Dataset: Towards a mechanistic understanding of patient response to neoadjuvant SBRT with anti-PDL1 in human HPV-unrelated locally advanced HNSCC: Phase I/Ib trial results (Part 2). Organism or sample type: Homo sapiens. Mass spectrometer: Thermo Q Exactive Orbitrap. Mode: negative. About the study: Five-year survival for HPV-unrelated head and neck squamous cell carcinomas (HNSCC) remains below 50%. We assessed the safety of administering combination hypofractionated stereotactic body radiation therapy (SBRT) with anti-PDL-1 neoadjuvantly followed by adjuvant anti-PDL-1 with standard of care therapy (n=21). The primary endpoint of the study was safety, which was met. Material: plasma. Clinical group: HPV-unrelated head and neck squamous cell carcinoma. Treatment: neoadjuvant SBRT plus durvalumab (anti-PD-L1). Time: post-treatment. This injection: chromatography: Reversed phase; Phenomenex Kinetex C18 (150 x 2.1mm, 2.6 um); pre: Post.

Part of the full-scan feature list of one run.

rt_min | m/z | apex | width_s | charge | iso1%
1.74 | 199.170 | 2.8e4 | 10 | - | -
1.74 | 144.044 | 2.7e4 | 3 | - | -
1.75 | 79.955 | 1.9e5 | 2 | - | -
1.75 | 356.175 | 1.5e5 | 1 | - | -
1.75 | 481.244 | 1.2e5 | 1 | - | -
1.75 | 158.117 | 6.8e4 | 1 | - | -
1.75 | 479.228 | 6.7e4 | 1 | - | -
1.75 | 71.012 | 5.7e4 | 5 | - | -
1.75 | 441.120 | 5.7e4 | 1 | - | -
1.75 | 227.092 | 4.0e4 | 2 | - | -
1.75 | 99.007 | 3.0e4 | 9 | - | -
1.75 | 283.264 | 2.6e4 | 2 | - | -
1.75 | 192.082 | 1.9e5 | 2 | - | -
1.75 | 136.050 | 1.8e5 | 2 | - | -
1.75 | 407.135 | 1.8e5 | 1 | - | -
1.75 | 229.144 | 1.7e5 | 2 | - | -
1.75 | 415.197 | 1.6e5 | 2 | - | -
1.75 | 120.055 | 1.6e5 | 4 | - | -
1.75 | 134.035 | 1.6e5 | 4 | - | -
1.75 | 148.050 | 1.3e5 | 3 | - | -
1.75 | 169.086 | 1.3e5 | 2 | - | -
1.75 | 150.066 | 1.0e5 | 2 | - | -
1.75 | 118.040 | 9.7e4 | 4 | - | -
1.75 | 128.034 | 9.3e4 | 8 | - | -
1.75 | 583.311 | 9.0e4 | 1 | - | -
1.75 | 193.035 | 8.7e4 | 2 | - | -
1.75 | 138.066 | 8.6e4 | 3 | - | -
1.75 | 168.102 | 8.5e4 | 1 | - | -
1.75 | 105.044 | 8.0e4 | 12 | - | -
1.75 | 114.018 | 6.9e4 | 55 | - | -
1.75 | 162.066 | 6.9e4 | 3 | - | -
1.75 | 175.061 | 6.7e4 | 4 | - | -
1.75 | 367.098 | 5.9e4 | 4 | - | -
1.75 | 98.034 | 4.6e4 | 53 | - | -
1.75 | 177.077 | 4.3e4 | 4 | - | -
1.75 | 135.055 | 4.1e4 | 4 | - | -
1.75 | 110.023 | 3.9e4 | 13 | - | -
1.75 | 149.046 | 3.4e4 | 6 | - | -
1.75 | 146.035 | 3.0e4 | 5 | - | -
1.75 | 156.065 | 3.0e4 | 5 | - | -
1.76 | 383.154 | 1.7e5 | 1 | - | -
1.76 | 82.040 | 1.1e5 | 19 | - | -
1.76 | 149.060 | 1.1e5 | 1 | - | -
1.76 | 157.051 | 9.4e4 | 3 | - | -
1.76 | 172.993 | 8.3e4 | 3 | - | -
1.76 | 473.106 | 7.0e4 | 1 | - | -
1.76 | 199.090 | 4.7e4 | 2 | - | -
1.76 | 855.576 | 4.6e4 | 1 | - | -
1.76 | 92.973 | 3.0e4 | 15 | - | -
1.77 | 613.359 | 1.7e5 | 1 | - | -
1.77 | 328.162 | 1.5e5 | 2 | - | -
1.77 | 940.936 | 1.2e5 | 1 | - | -
1.77 | 283.155 | 1.0e5 | 2 | - | -
1.77 | 565.301 | 1.0e5 | 1 | - | -
1.77 | 511.290 | 9.9e4 | 3 | - | -
1.77 | 659.232 | 7.9e4 | 1 | - | -
1.77 | 855.487 | 6.8e4 | 1 | - | -
1.77 | 499.056 | 6.4e4 | 1 | - | -
1.77 | 139.075 | 3.3e4 | 4 | - | -
1.77 | 241.057 | 3.2e4 | 2 | - | -
1.77 | 513.271 | 3.0e4 | 1 | - | -
1.77 | 142.050 | 2.7e4 | 5 | - | -
1.78 | 231.219 | 1.3e5 | 1 | - | -
1.78 | 413.200 | 1.1e5 | 2 | - | -
1.78 | 495.025 | 9.5e4 | 1 | - | -
1.78 | 231.019 | 5.2e4 | 4 | - | -
1.78 | 511.217 | 4.6e4 | 2 | - | -
1.78 | 325.165 | 4.3e4 | 2 | - | -
1.78 | 227.042 | 3.9e4 | 2 | - | -
1.78 | 99.044 | 3.3e4 | 5 | - | -
1.78 | 408.138 | 3.1e4 | 5 | - | -
1.78 | 211.921 | 3.0e4 | 11 | - | -
1.78 | 239.128 | 2.9e4 | 6 | - | -
1.78 | 294.811 | 2.8e4 | 2 | - | -
1.78 | 223.100 | 2.5e4 | 2 | - | -
1.78 | 117.018 | 2.1e4 | 6 | - | -
1.78 | 369.174 | 1.3e5 | 1 | - | -
1.78 | 389.113 | 1.2e5 | 1 | - | -
1.78 | 315.076 | 8.7e4 | 2 | - | -
1.78 | 465.246 | 8.4e4 | 1 | - | -
1.78 | 230.831 | 8.3e4 | 3 | - | -
1.78 | 345.104 | 7.7e4 | 3 | - | -
1.78 | 331.049 | 7.5e4 | 2 | - | -
1.78 | 469.227 | 6.3e4 | 2 | - | -
1.78 | 549.186 | 6.0e4 | 2 | - | -
1.78 | 509.275 | 4.8e4 | 3 | - | -
1.78 | 104.024 | 4.1e4 | 9 | - | -
1.78 | 327.111 | 2.2e4 | 2 | - | -
1.78 | 183.066 | 2.1e4 | 2 | - | -
1.79 | 141.091 | 1.4e5 | 2 | - | -
1.79 | 497.275 | 1.3e5 | 1 | - | -
1.79 | 407.155 | 1.2e5 | 1 | - | -
1.79 | 100.932 | 9.6e4 | 4 | - | -
1.79 | 429.069 | 9.2e4 | 2 | - | -
1.79 | 351.053 | 8.1e4 | 2 | - | -
1.79 | 318.929 | 5.1e4 | 2 | - | -
1.79 | 178.942 | 5.1e4 | 6 | - | -
1.79 | 192.964 | 3.9e4 | 3 | - | -
1.79 | 304.914 | 3.7e4 | 2 | - | -
1.79 | 179.070 | 3.2e4 | 2 | - | -
